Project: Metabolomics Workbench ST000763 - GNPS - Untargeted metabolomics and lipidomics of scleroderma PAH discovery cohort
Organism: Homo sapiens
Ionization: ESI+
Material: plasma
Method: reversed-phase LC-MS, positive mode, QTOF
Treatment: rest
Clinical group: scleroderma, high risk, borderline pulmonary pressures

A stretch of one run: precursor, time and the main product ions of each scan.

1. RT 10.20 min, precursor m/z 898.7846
263.236 | 9
265.252 | 4
337.273 | 4
339.288 | 8
599.499 | 78
601.515 | 100
603.526 | 25
863.747 | 14
881.754 | 89
895.914 | 6
898.781 | 81

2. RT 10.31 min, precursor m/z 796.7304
495.443 | 7
523.470 | 65
551.504 | 29
579.531 | 4
796.738 | 100

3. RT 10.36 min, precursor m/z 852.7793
550.487 | 2
551.497 | 3
552.502 | 8
553.509 | 10
554.510 | 11
555.513 | 7
576.506 | 6
577.510 | 14
578.511 | 23
579.516 | 20
580.530 | 2
606.547 | 1
852.780 | 100

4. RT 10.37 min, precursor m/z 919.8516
88.113 | 15
613.890 | 51
614.894 | 100
615.898 | 8
919.848 | 70

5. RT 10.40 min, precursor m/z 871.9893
572.555 | 41
574.480 | 77
575.510 | 41
576.516 | 67
598.499 | 21
600.511 | 94
600.595 | 42
600.621 | 31
602.492 | 42
784.562 | 30
784.594 | 48
854.711 | 100
854.748 | 25
854.811 | 96

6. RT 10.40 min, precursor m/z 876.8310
263.238 | 5
575.503 | 39
576.505 | 86
577.510 | 95
578.520 | 83
579.524 | 87
601.518 | 35
602.521 | 91
603.524 | 100
604.537 | 7
605.541 | 10
841.753 | 7
859.764 | 40
873.990 | 5

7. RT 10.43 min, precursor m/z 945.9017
88.114 | 100
89.117 | 11
663.440 | 5

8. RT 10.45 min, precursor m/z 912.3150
591.531 | 2
599.502 | 2
601.518 | 3
603.533 | 2
607.852 | 20
608.860 | 23
609.866 | 19
610.871 | 14
611.879 | 9
612.886 | 6
613.518 | 1
613.892 | 3
894.873 | 3
912.313 | 100

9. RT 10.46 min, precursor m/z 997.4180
88.113 | 100
89.115 | 7
102.130 | 11
931.779 | 7
931.808 | 5
937.534 | 6
980.721 | 11
997.412 | 75

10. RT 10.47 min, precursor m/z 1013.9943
102.129 | 8
931.771 | 24
955.779 | 1
1013.988 | 100

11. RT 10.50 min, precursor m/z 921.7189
88.113 | 100
89.117 | 10
905.755 | 5

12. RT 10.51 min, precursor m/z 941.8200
856.739 | 45
881.746 | 2
924.818 | 2
941.826 | 100

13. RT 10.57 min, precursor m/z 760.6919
88.078 | 8
88.113 | 65
184.074 | 54
185.074 | 8
695.587 | 4
760.699 | 100

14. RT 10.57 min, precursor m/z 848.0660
549.487 | 56
550.492 | 100
551.512 | 11
566.594 | 45
574.478 | 34
574.524 | 79
576.511 | 45
601.517 | 70
602.518 | 35
760.555 | 26
830.827 | 27
830.886 | 41

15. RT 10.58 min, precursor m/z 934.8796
74.099 | 2
88.113 | 2
102.129 | 17
603.538 | 1
650.649 | 1
857.695 | 1
882.760 | 1
899.750 | 1
934.871 | 100

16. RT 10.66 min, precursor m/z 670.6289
369.351 | 13
370.352 | 67
371.358 | 100
372.361 | 75
373.366 | 25
670.631 | 90

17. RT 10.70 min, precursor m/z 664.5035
367.331 | 6
369.351 | 100
552.339 | 4
563.399 | 5
608.371 | 4
629.524 | 10
647.536 | 8

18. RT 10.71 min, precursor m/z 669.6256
369.352 | 21
370.355 | 55
371.358 | 100
372.362 | 40
669.628 | 67

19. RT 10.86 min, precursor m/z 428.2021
88.114 | 72
102.130 | 100
116.144 | 15
121.065 | 5
184.073 | 6
271.153 | 12
299.137 | 5
299.153 | 11
370.373 | 12
428.204 | 35

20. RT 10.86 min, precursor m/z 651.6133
81.070 | 3
161.130 | 2
163.149 | 2
175.145 | 1
215.178 | 2
233.223 | 2
287.268 | 2
349.306 | 2
363.322 | 17
369.352 | 32
375.329 | 4
389.348 | 2
564.401 | 3
651.607 | 100

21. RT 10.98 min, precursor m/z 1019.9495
369.352 | 37
737.693 | 4
937.817 | 4
1019.947 | 100

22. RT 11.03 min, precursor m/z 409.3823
71.087 | 4
88.113 | 4
149.023 | 98
150.026 | 51
167.034 | 16
168.037 | 8
191.179 | 4
203.180 | 5
279.159 | 7
280.162 | 11
392.287 | 100
409.383 | 63

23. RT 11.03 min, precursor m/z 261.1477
88.114 | 34
98.977 | 100
99.977 | 31
116.988 | 15
140.004 | 45
140.967 | 16
141.003 | 16
158.994 | 34
159.032 | 65
160.035 | 31
185.144 | 24
201.024 | 48
201.061 | 51
242.971 | 14

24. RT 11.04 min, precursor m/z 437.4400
88.113 | 100
102.129 | 8
149.025 | 8
336.179 | 8
350.342 | 20
377.189 | 5
377.265 | 4
392.281 | 8
392.306 | 4
437.442 | 77

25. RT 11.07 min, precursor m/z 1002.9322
88.113 | 11
601.527 | 7
659.576 | 5
661.592 | 1
661.619 | 5
900.819 | 6
901.822 | 11
917.795 | 3
925.794 | 2
925.814 | 2
943.774 | 5
943.793 | 3
986.094 | 2
1002.937 | 100

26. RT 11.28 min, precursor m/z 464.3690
74.098 | 71
88.113 | 12
102.128 | 3
447.118 | 5
464.373 | 100

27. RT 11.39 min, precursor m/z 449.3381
59.063 | 50
102.128 | 3
449.341 | 100

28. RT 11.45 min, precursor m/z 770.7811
277.215 | 3
447.494 | 3
473.504 | 3
475.523 | 20
492.551 | 3
753.745 | 56
770.772 | 100

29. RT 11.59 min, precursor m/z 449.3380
59.063 | 47
102.128 | 3
449.340 | 100

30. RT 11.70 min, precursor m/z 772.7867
279.232 | 3
298.272 | 3
475.523 | 34
492.548 | 5
571.615 | 3
643.635 | 3
755.761 | 64
772.788 | 100

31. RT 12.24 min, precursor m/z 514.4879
88.113 | 84
413.265 | 42
514.483 | 100

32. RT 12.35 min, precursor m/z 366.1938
88.113 | 73
201.046 | 10
279.093 | 100
366.198 | 35

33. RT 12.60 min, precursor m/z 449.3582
59.063 | 100
102.129 | 6

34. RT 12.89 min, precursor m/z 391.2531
149.023 | 100
167.034 | 14
279.159 | 9

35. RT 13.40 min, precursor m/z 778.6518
221.048 | 15
237.041 | 4
461.294 | 6
473.330 | 25
491.340 | 5
725.611 | 10
743.622 | 94
761.635 | 15
778.658 | 100

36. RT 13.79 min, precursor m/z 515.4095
88.113 | 20
89.116 | 3
102.129 | 6
115.023 | 3
125.107 | 4
143.017 | 17
329.214 | 25
413.272 | 7
414.269 | 8
427.066 | 3
437.213 | 11
455.224 | 18
480.388 | 2
515.416 | 100

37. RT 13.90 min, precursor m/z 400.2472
88.113 | 100
271.156 | 4
383.281 | 7
400.250 | 50

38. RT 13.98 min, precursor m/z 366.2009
88.113 | 74
201.046 | 9
279.093 | 100
366.200 | 33

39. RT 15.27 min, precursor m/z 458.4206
88.113 | 100
398.296 | 11
441.321 | 7
458.419 | 81

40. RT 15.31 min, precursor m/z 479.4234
88.114 | 100
89.117 | 23

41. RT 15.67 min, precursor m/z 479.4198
88.114 | 100
89.117 | 23

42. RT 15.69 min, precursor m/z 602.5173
88.113 | 41
525.230 | 2
585.342 | 3
602.516 | 100

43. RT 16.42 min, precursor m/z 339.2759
88.114 | 25
98.977 | 9
102.129 | 100
114.960 | 8
158.996 | 20
219.017 | 10
233.155 | 15
238.153 | 11
252.170 | 16
256.130 | 11
256.208 | 10
256.965 | 14
279.063 | 12
339.275 | 74

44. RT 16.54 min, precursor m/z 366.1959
88.113 | 65
201.046 | 10
279.093 | 100
366.198 | 32

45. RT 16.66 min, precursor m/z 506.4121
88.113 | 26
102.128 | 6
116.144 | 100
506.418 | 55

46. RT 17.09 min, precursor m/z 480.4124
88.114 | 100
89.117 | 41

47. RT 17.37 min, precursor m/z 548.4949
102.128 | 5
107.049 | 17
149.059 | 37
163.111 | 6
167.070 | 20
419.352 | 79
475.414 | 100
489.256 | 8
531.476 | 13

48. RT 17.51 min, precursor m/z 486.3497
59.064 | 4
88.113 | 41
102.130 | 3
399.251 | 5
413.265 | 3
486.356 | 100

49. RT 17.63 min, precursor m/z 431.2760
88.113 | 100
89.117 | 23
102.129 | 53
103.132 | 21
326.920 | 14
326.937 | 12
326.968 | 15
345.972 | 15
348.194 | 16
348.990 | 17
370.948 | 11
371.167 | 22
378.918 | 70
414.194 | 18

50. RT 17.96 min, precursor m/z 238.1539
84.082 | 20
88.114 | 100
112.051 | 5
113.037 | 4
136.921 | 7
137.033 | 6
137.070 | 5
154.062 | 6
154.099 | 10
179.079 | 6
196.106 | 10
196.143 | 21
221.150 | 14
238.155 | 91

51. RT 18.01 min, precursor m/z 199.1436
57.936 | 6
97.993 | 10
98.976 | 51
115.051 | 8
129.101 | 7
138.967 | 11
140.000 | 10
140.076 | 8
157.096 | 26
157.974 | 35
158.011 | 20
180.974 | 8
181.119 | 8
199.144 | 100

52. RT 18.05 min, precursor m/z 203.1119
82.998 | 100
101.010 | 87
101.951 | 12
102.094 | 13
102.129 | 13
124.027 | 7
125.016 | 8
143.019 | 37
143.055 | 96
161.067 | 8
161.999 | 7
173.106 | 19
186.117 | 11
203.111 | 49

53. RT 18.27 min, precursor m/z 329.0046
88.112 | 6
98.985 | 100
102.133 | 5
162.932 | 5
174.993 | 29
176.988 | 25
251.001 | 22
252.999 | 39
270.141 | 5
312.158 | 7
329.004 | 82

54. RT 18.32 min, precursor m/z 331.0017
88.114 | 12
91.055 | 40
92.059 | 24
98.985 | 48
149.024 | 60
150.027 | 43
174.992 | 10
176.989 | 17
205.084 | 13
206.090 | 17
240.073 | 8
252.997 | 19
314.147 | 100
331.005 | 52

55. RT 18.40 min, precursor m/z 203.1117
82.999 | 100
84.000 | 7
101.009 | 86
101.951 | 9
102.092 | 13
128.956 | 6
143.019 | 28
143.056 | 100
161.069 | 8
162.005 | 9
173.106 | 13
185.086 | 7
188.131 | 6
203.111 | 41
